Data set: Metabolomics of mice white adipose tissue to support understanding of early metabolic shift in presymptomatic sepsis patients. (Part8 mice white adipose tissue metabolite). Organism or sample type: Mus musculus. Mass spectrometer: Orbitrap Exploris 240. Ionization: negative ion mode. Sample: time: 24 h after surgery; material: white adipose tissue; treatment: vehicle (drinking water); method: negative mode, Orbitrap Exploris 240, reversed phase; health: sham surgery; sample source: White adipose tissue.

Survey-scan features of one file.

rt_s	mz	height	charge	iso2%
602	475.175	4.5e4	-	-
602	327.906	4.0e4	-	-
602	218.952	3.8e4	-	-
602	264.889	3.8e4	-	-
602	641.777	3.5e4	-	-
602	204.897	2.8e4	-	-
603	390.098	8.2e4	-	-
603	341.076	7.0e4	-	-
603	485.130	5.6e4	-	-
603	500.279	4.9e4	-	-
603	553.118	4.6e4	-	-
603	189.889	3.7e4	-	-
603	424.178	3.7e4	-	-
603	538.800	3.6e4	-	-
603	318.070	3.3e4	-	-
603	557.813	3.0e4	-	-
603	176.949	2.9e4	-	-
603	219.951	9.2e4	-	-
603	380.070	5.4e4	-	-
603	384.874	3.9e4	-	-
603	147.939	3.8e4	-	-
603	376.119	3.8e4	-	-
603	158.893	3.8e4	-	-
603	100.953	3.7e4	-	-
603	324.846	3.6e4	-	-
603	314.848	3.2e4	-	-
603	494.816	3.0e4	-	-
603	276.896	2.8e4	-	-
604	102.934	7.0e4	-	-
604	476.279	5.8e4	-	-
604	293.179	3.9e4	-	-
604	426.103	3.1e4	-	-
605	308.864	4.4e4	-	-
605	452.923	3.4e4	-	-
607	223.901	1.1e5	-	-
607	134.895	1.1e5	-	-
607	219.951	1.1e5	-	-
607	183.856	8.8e4	-	-
607	147.947	5.4e4	-	-
607	260.902	4.5e4	-	-
607	306.908	4.1e4	-	-
607	365.884	2.9e4	-	-
607	305.870	4.3e4	-	-
607	251.914	4.1e4	-	-
607	519.778	3.8e4	-	-
607	654.720	3.6e4	-	-
607	141.868	3.3e4	-	-
607	398.887	3.2e4	-	-
608	320.834	4.0e4	-	-
608	189.940	2.8e4	-	-
608	611.718	2.8e4	-	-
609	121.923	3.7e4	-	-
609	582.881	3.4e4	-	-
609	766.695	3.4e4	-	-
609	483.791	3.2e4	-	-
609	535.807	3.0e4	-	-
609	262.888	2.9e4	-	-
609	221.843	2.7e4	-	-
609	102.934	7.2e4	-	-
609	388.890	3.2e4	-	-
609	292.883	2.7e4	-	-
610	224.909	4.8e4	-	-
610	544.818	4.3e4	-	-
610	162.934	3.9e4	-	-
610	793.690	3.7e4	-	-
610	617.768	3.7e4	-	-
610	216.870	3.4e4	-	-
610	309.174	3.0e4	-	-
610	384.874	3.0e4	-	-
610	557.871	3.0e4	-	-
611	410.812	4.4e4	-	-
611	202.929	4.2e4	-	-
611	228.897	4.1e4	-	-
611	165.894	4.0e4	-	-
611	515.823	4.0e4	-	-
611	174.951	3.7e4	-	-
611	147.942	3.5e4	-	-
611	541.824	3.5e4	-	-
611	215.862	2.8e4	-	-
611	524.776	6.2e4	-	-
611	186.888	3.6e4	-	-
611	117.000	3.1e4	-	-
611	319.890	3.0e4	-	-
611	214.926	2.9e4	-	-
612	174.865	3.0e4	-	-
613	179.903	3.7e4	-	-
613	538.801	3.4e4	-	-
613	219.951	8.4e4	-	-
613	102.933	7.2e4	-	-
613	274.960	4.1e4	-	-
613	328.891	3.1e4	-	-
613	343.893	3.1e4	-	-
614	223.901	1.2e5	-	-
614	164.895	3.7e4	-	-
614	414.851	3.4e4	-	-
614	744.784	3.1e4	-	-
614	392.894	2.8e4	-	-
615	89.941	3.3e4	-	-
615	525.772	3.2e4	-	-
615	190.923	3.0e4	-	-
615	408.843	2.8e4	-	-
615	209.919	4.9e4	-	-
615	157.863	3.4e4	-	-
615	75.009	2.9e4	-	-
616	474.192	4.2e4	-	-
617	121.904	7.6e4	-	-
617	241.914	6.7e4	-	-
617	83.931	5.2e4	-	-
617	127.942	4.8e4	-	-
617	171.947	4.1e4	-	-
617	142.929	2.9e4	-	-
617	146.884	2.9e4	-	-
617	299.259	5.1e4	-	-
617	318.798	4.8e4	-	-
617	498.849	3.3e4	-	-
617	176.949	3.1e4	-	-
617	189.940	2.9e4	-	-
617	657.717	2.9e4	-	-
617	336.846	2.9e4	-	-
617	230.905	2.8e4	-	-
618	624.707	3.8e4	-	-
618	417.849	3.8e4	-	-
618	130.984	3.5e4	-	-
618	246.908	3.2e4	-	-
618	350.858	3.2e4	-	-
618	174.951	3.2e4	-	-
618	434.153	2.9e4	-	-
619	178.904	4.4e4	-	-
619	426.103	3.2e4	-	-
619	483.792	3.2e4	-	-
619	507.876	3.2e4	-	-
620	384.874	3.3e4	-	-
620	405.848	3.3e4	-	-
621	219.951	1.1e5	-	-
621	214.926	3.3e4	-	-
621	256.921	2.9e4	-	-
621	221.842	2.9e4	-	-
621	236.920	3.0e4	-	-
622	347.841	3.3e4	-	-
623	673.742	4.3e4	-	-
623	290.890	3.3e4	-	-
623	414.851	3.7e4	-	-
623	343.893	3.7e4	-	-
623	722.794	3.4e4	-	-
623	667.704	2.8e4	-	-
623	454.135	2.8e4	-	-
624	564.331	7.6e4	-	-
624	182.902	3.8e4	-	-
624	271.874	3.4e4	-	-
624	199.894	2.8e4	-	-
625	557.870	3.4e4	-	-
625	251.938	5.0e4	-	-
625	358.841	4.8e4	-	-
625	266.896	4.1e4	-	-
625	189.889	3.2e4	-	-
626	102.934	9.0e4	-	-
626	147.947	4.4e4	-	-
626	515.823	4.1e4	-	-
626	357.922	4.0e4	-	-
626	444.182	3.8e4	-	-
626	171.947	3.5e4	-	-
626	284.878	3.1e4	-	-
627	175.961	6.0e4	-	-
627	165.894	3.7e4	-	-
627	131.944	3.4e4	-	-
627	434.153	2.8e4	-	-
627	344.864	4.2e4	-	-
627	450.842	3.5e4	-	-
627	262.858	2.9e4	-	-
628	617.767	3.6e4	-	-
628	260.902	3.1e4	-	-
628	790.696	3.1e4	-	-
628	405.848	2.7e4	-	-
629	511.828	6.6e4	-	-
629	158.893	3.8e4	-	-
629	744.784	3.7e4	-	-
629	616.768	3.6e4	-	-
629	191.946	3.5e4	-	-
629	556.720	3.4e4	-	-
629	463.890	3.4e4	-	-
629	654.806	5.1e4	-	-
629	672.780	4.4e4	-	-
629	538.801	3.2e4	-	-
629	187.098	2.8e4	-	-
629	309.174	2.8e4	-	-
630	102.934	8.4e4	-	-
630	754.740	5.2e4	-	-
630	171.886	5.0e4	-	-
630	860.679	3.8e4	-	-
630	756.740	3.6e4	-	-
630	348.839	3.3e4	-	-
630	117.000	3.3e4	-	-
630	119.033	2.8e4	-	-
631	141.936	4.0e4	-	-
631	294.880	5.0e4	-	-
631	256.868	4.6e4	-	-
631	181.907	3.2e4	-	-
631	330.827	3.1e4	-	-
631	557.813	3.0e4	-	-
632	147.939	3.6e4	-	-
632	214.926	3.0e4	-	-
632	404.954	2.8e4	-	-
632	212.921	5.4e4	-	-
632	488.778	4.7e4	-	-
632	518.831	4.6e4	-	-
632	519.778	3.6e4	-	-
632	602.765	3.3e4	-	-
632	488.807	2.8e4	-	-
633	579.811	3.1e4	-	-
633	464.164	2.7e4	-	-
634	657.749	5.0e4	-	-
634	468.816	3.7e4	-	-
634	539.825	3.4e4	-	-
634	141.868	3.0e4	-	-
634	394.817	2.9e4	-	-
634	102.933	8.4e4	-	-
634	233.890	4.4e4	-	-
634	669.749	3.2e4	-	-
635	365.884	3.7e4	-	-
635	176.949	3.5e4	-	-
635	128.871	3.1e4	-	-
635	372.901	3.1e4	-	-
635	679.705	2.8e4	-	-
636	223.901	1.3e5	-	-
636	451.808	3.1e4	-	-
636	201.867	3.1e4	-	-
636	228.897	2.9e4	-	-
636	191.932	5.4e4	-	-
636	238.858	4.7e4	-	-
636	582.881	4.3e4	-	-
636	218.952	3.9e4	-	-
636	276.896	3.0e4	-	-
637	102.934	7.4e4	-	-
637	349.867	5.4e4	-	-
638	325.907	5.2e4	-	-
638	214.880	4.2e4	-	-
638	594.838	3.8e4	-	-
638	189.940	3.6e4	-	-
638	218.868	3.6e4	-	-
638	130.984	3.1e4	-	-
638	347.841	3.1e4	-	-
638	426.104	1.0e5	-	-
638	604.792	5.8e4	-	-
638	428.101	5.2e4	-	-
638	257.920	4.3e4	-	-
638	511.818	4.2e4	-	-
638	261.881	3.4e4	-	-
638	748.725	3.3e4	-	-
638	306.908	3.2e4	-	-
639	436.132	9.2e4	-	-
639	538.827	3.4e4	-	-
640	690.750	4.5e4	-	-
640	89.941	4.1e4	-	-
640	333.864	3.2e4	-	-
640	203.074	3.0e4	-	-
640	384.874	2.8e4	-	-
640	380.922	4.5e4	-	-
640	517.779	3.8e4	-	-
640	744.784	3.5e4	-	-
640	119.033	3.4e4	-	-
640	617.767	2.8e4	-	-
641	219.951	1.0e5	-	-
641	462.878	9.7e4	-	-
641	105.017	2.9e4	-	-
642	426.829	4.3e4	-	-
642	541.824	3.8e4	-	-
642	778.711	2.8e4	-	-
642	619.767	5.2e4	-	-
642	187.098	3.0e4	-	-
642	324.846	3.0e4	-	-
644	513.311	1.3e5	-	-
644	414.851	3.5e4	-	-
644	463.891	3.4e4	-	-
644	515.823	3.8e4	-	-
644	256.921	3.5e4	-	-
644	271.874	3.3e4	-	-
644	314.848	3.3e4	-	-
644	403.849	3.3e4	-	-
644	318.872	2.8e4	-	-
645	223.901	1.1e5	-	-
645	102.934	7.4e4	-	-
645	126.874	4.1e4	-	-
645	597.790	3.3e4	-	-
645	204.897	2.9e4	-	-
646	171.879	5.4e4	-	-
646	284.878	4.5e4	-	-
646	241.914	3.3e4	-	-
646	305.870	3.0e4	-	-
646	248.922	2.9e4	-	-
646	330.899	2.9e4	-	-
646	117.000	3.5e4	-	-
647	342.854	4.2e4	-	-
647	344.864	3.2e4	-	-
647	550.799	2.9e4	-	-
647	204.974	2.8e4	-	-
648	209.919	4.4e4	-	-
648	357.922	3.8e4	-	-
648	398.887	3.7e4	-	-
648	624.707	3.5e4	-	-
648	321.211	8.4e4	-	-
648	392.894	3.6e4	-	-
648	306.908	3.5e4	-	-
648	251.914	3.2e4	-	-
648	557.872	3.0e4	-	-
648	372.901	2.9e4	-	-
649	166.994	3.9e4	-	-
649	154.974	3.6e4	-	-
649	606.787	3.1e4	-	-
650	598.854	4.9e4	-	-
650	756.740	3.8e4	-	-
650	530.792	3.5e4	-	-
650	208.977	3.4e4	-	-
650	417.849	3.2e4	-	-
650	557.337	6.7e4	-	-
650	452.923	3.8e4	-	-
650	100.953	2.9e4	-	-
651	690.749	4.3e4	-	-
651	544.819	4.1e4	-	-
651	146.884	3.7e4	-	-
651	117.000	2.9e4	-	-
652	149.004	3.8e4	-	-
652	136.906	3.5e4	-	-
652	539.826	3.5e4	-	-
652	214.926	2.9e4	-	-
652	309.857	4.3e4	-	-
652	192.890	4.1e4	-	-
652	319.890	3.6e4	-	-
653	669.749	3.7e4	-	-
653	617.768	3.6e4	-	-
654	119.033	3.4e4	-	-
654	276.896	3.5e4	-	-
654	260.902	3.2e4	-	-
654	673.742	3.1e4	-	-
655	102.934	8.6e4	-	-
655	131.944	3.8e4	-	-
656	223.901	1.4e5	-	-
656	145.924	8.0e4	-	-
656	186.934	5.5e4	-	-
656	87.925	5.3e4	-	-
656	241.914	4.8e4	-	-
656	174.952	4.3e4	-	-
656	124.891	4.1e4	-	-
656	174.926	3.9e4	-	-
656	165.894	3.8e4	-	-
656	312.837	3.6e4	-	-
656	218.868	3.4e4	-	-
656	202.929	2.9e4	-	-
656	147.935	2.9e4	-	-
656	283.856	6.5e4	-	-
656	121.905	5.5e4	-	-
656	488.778	3.9e4	-	-
656	507.876	3.6e4	-	-
656	173.876	3.3e4	-	-
656	181.908	3.2e4	-	-
656	114.949	3.2e4	-	-
656	214.880	3.0e4	-	-
656	538.826	2.7e4	-	-
657	601.364	5.1e4	-	-
657	744.785	4.0e4	-	-
657	556.719	3.8e4	-	-
657	305.910	3.6e4	-	-
657	134.988	3.1e4	-	-
657	187.097	2.7e4	-	-
658	349.903	5.8e4	-	-
658	641.777	2.9e4	-	-
659	219.951	1.1e5	-	-
659	89.941	4.2e4	-	-
659	657.717	3.4e4	-	-
659	624.754	5.3e4	-	-
660	262.859	3.4e4	-	-
661	452.923	3.8e4	-	-
661	271.874	3.0e4	-	-
661	455.787	3.0e4	-	-
661	408.843	2.8e4	-	-
662	343.893	3.9e4	-	-
662	417.848	3.9e4	-	-
662	186.888	3.5e4	-	-
662	218.952	3.3e4	-	-
662	157.863	3.0e4	-	-
662	414.851	2.8e4	-	-
663	464.803	5.0e4	-	-
663	271.228	4.1e4	-	-
663	147.942	3.6e4	-	-
664	117.000	4.1e4	-	-
664	582.881	3.5e4	-	-
664	221.842	2.9e4	-	-
665	219.951	1.0e5	-	-
665	566.347	4.8e4	-	-
665	189.889	4.0e4	-	-
665	616.768	4.0e4	-	-
665	407.879	3.7e4	-	-
665	158.893	3.4e4	-	-
665	146.884	3.0e4	-	-
665	556.720	2.9e4	-	-
666	222.841	3.3e4	-	-
666	202.929	2.9e4	-	-
666	186.934	2.8e4	-	-
667	102.934	6.8e4	-	-
667	348.839	4.5e4	-	-
667	468.816	3.5e4	-	-
